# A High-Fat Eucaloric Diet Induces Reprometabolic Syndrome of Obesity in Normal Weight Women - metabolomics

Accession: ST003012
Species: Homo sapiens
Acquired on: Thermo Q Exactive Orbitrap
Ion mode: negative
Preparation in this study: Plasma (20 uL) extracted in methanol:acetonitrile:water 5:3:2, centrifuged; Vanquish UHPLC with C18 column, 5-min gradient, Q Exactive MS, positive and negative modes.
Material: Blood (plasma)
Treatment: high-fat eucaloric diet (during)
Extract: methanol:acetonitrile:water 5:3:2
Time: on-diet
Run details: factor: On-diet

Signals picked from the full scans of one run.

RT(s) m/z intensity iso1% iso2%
104 337.143 4.0e4 - -
104 149.060 2.0e5 - -
104 134.046 1.7e5 - -
104 246.075 1.4e5 - -
104 232.059 1.2e5 - -
104 73.039 4.4e4 - -
104 187.097 3.3e4 - -
104 324.907 3.0e4 - -
104 92.973 2.2e4 - -
104 171.102 3.2e5 11 -
104 214.145 2.3e5 - -
104 225.060 2.1e5 - -
104 141.029 6.1e4 - -
104 96.959 4.3e4 - -
105 145.097 3.7e5 7 -
105 287.044 3.2e5 - -
105 125.034 2.6e5 - -
105 241.092 2.4e5 11 -
105 140.045 1.6e5 - -
105 293.052 1.5e5 - -
105 321.148 1.4e5 - -
105 178.066 1.2e5 - -
105 169.086 1.1e5 - -
105 127.112 1.1e5 - -
105 315.182 1.0e5 - -
105 150.030 8.1e4 - -
105 126.030 8.0e4 - -
105 155.045 7.3e4 - -
105 227.129 7.3e4 - -
105 207.066 7.2e4 - -
105 347.003 6.0e4 - -
105 509.240 5.5e4 - -
105 281.031 5.3e4 - -
105 191.057 5.3e4 - -
105 355.032 5.1e4 - -
105 164.071 5.0e4 - -
105 253.145 4.7e4 - -
105 182.056 4.7e4 - -
105 221.958 4.4e4 - -
105 211.083 3.9e4 - -
105 176.046 3.8e4 - -
105 126.018 3.7e4 - -
105 177.967 3.6e4 - -
105 165.041 3.6e4 - -
105 177.041 3.1e4 - -
105 180.041 2.9e4 - -
105 140.034 2.9e4 - -
105 163.952 2.8e4 - -
105 139.014 2.7e4 - -
105 258.943 2.3e4 - -
105 93.027 2.1e4 - -
105 225.064 4.6e5 14 -
105 299.071 2.8e5 - -
105 131.081 2.6e5 - -
105 243.160 2.3e5 - -
105 241.038 2.1e5 - -
105 159.113 1.8e5 - -
105 551.250 1.6e5 - -
105 229.017 1.6e5 - -
105 151.050 1.3e5 - -
105 309.026 1.1e5 - -
105 539.250 1.1e5 - -
105 123.019 9.9e4 - -
105 116.049 9.9e4 - -
105 185.074 9.7e4 - -
105 255.160 9.4e4 - -
105 210.913 8.6e4 - -
105 262.621 8.2e4 - -
105 339.058 7.0e4 - -
105 265.057 6.6e4 - -
105 301.060 6.2e4 - -
105 553.267 5.8e4 - -
105 112.050 5.5e4 - -
105 204.080 5.4e4 - -
105 219.077 5.3e4 - -
105 321.053 4.9e4 - -
105 234.976 4.9e4 - -
105 79.956 4.9e4 - -
105 235.974 4.6e4 - -
105 84.019 4.5e4 - -
105 243.909 4.3e4 - -
105 168.041 3.9e4 - -
105 235.072 3.9e4 - -
105 156.040 3.5e4 - -
105 213.113 3.1e4 - -
105 214.939 3.1e4 - -
105 207.942 3.1e4 - -
105 257.925 2.6e4 - -
105 209.068 2.4e4 - -
105 122.035 4.3e5 5 9
105 107.024 2.9e5 - -
105 263.628 2.3e5 - -
105 228.160 2.0e5 - -
105 241.145 1.9e5 - -
105 385.170 1.7e5 - -
105 152.046 1.5e5 - -
105 119.024 1.1e5 - -
105 138.030 1.0e5 - -
105 166.061 1.0e5 - -
105 98.035 9.8e4 - -
105 311.666 7.5e4 - -
105 247.137 7.1e4 - -
105 135.030 6.6e4 - -
105 94.028 6.5e4 - -
105 120.019 6.0e4 - -
105 127.014 5.9e4 - -
105 205.073 4.9e4 - -
105 94.040 4.5e4 - -
105 96.019 4.5e4 - -
105 117.066 4.1e4 - -
105 153.030 3.8e4 - -
105 194.057 3.4e4 - -
105 160.938 3.2e4 - -
105 162.030 3.0e4 - -
105 132.029 2.9e4 - -
105 272.901 2.4e4 - -
105 142.061 2.4e4 - -
106 136.050 4.4e5 - -
106 148.051 3.0e5 - -
106 121.039 1.9e5 - -
106 108.019 1.9e5 - -
106 331.177 1.5e5 - -
106 269.013 1.0e5 - -
106 112.039 8.8e4 - -
106 104.024 8.6e4 - -
106 183.102 8.5e4 - -
106 181.086 6.7e4 - -
106 204.913 6.1e4 - -
106 137.046 5.4e4 - -
106 151.061 5.2e4 - -
106 222.872 4.7e4 - -
106 67.029 4.6e4 - -
106 168.077 4.1e4 - -
106 235.064 4.1e4 - -
106 149.035 4.0e4 - -
106 249.080 3.7e4 - -
106 85.039 3.6e4 - -
106 167.057 3.6e4 - -
106 211.060 3.5e4 - -
106 153.066 3.3e4 - -
106 309.080 3.3e4 - -
106 84.021 2.8e4 - -
106 174.101 2.8e4 - -
106 89.013 2.8e4 - -
106 190.062 2.7e4 - -
106 175.072 2.4e4 - -
106 141.091 2.8e5 - -
106 383.154 2.3e5 - -
106 171.047 2.3e5 14 18
106 240.945 1.6e5 - -
106 261.153 1.3e5 - -
106 141.127 1.2e5 - -
106 195.086 1.1e5 - -
106 259.028 9.5e4 - -
106 505.208 7.5e4 - -
106 201.113 6.9e4 - -
106 252.100 5.9e4 - -
106 113.071 5.8e4 - -
106 239.129 5.7e4 - -
106 227.040 4.5e4 - -
106 147.055 3.1e4 - -
106 267.124 2.7e5 - -
106 174.954 1.2e5 - -
106 149.046 1.1e5 - -
106 174.107 9.9e4 - -
106 133.040 8.3e4 - -
106 160.051 7.3e4 - -
106 163.967 7.0e4 - -
106 116.923 6.6e4 - -
106 189.058 4.0e4 - -
106 154.883 3.3e4 - -
106 112.998 3.0e4 - -
106 194.876 3.0e4 - -
106 181.072 2.7e4 - -
107 176.983 2.4e5 - -
107 255.631 1.9e5 34 -
107 413.201 1.7e5 - -
107 190.954 1.2e5 - -
107 240.161 1.0e5 - -
107 156.954 9.2e4 - -
107 343.995 8.4e4 - -
107 237.062 7.1e4 - -
107 79.029 4.5e4 - -
107 197.118 4.3e4 - -
107 198.965 3.9e4 - -
107 188.939 3.6e4 - -
107 204.970 3.2e4 - -
107 132.019 2.7e4 - -
107 122.966 2.4e4 - -
107 196.072 2.3e4 - -
107 464.302 4.0e5 - -
107 199.133 3.0e5 - -
107 244.908 2.8e5 - -
107 246.905 2.5e5 - -
107 152.977 2.5e5 - -
107 142.065 2.5e5 - -
107 245.130 2.1e5 - -
107 218.950 1.9e5 - -
107 155.143 1.8e5 - -
107 184.949 1.6e5 - -
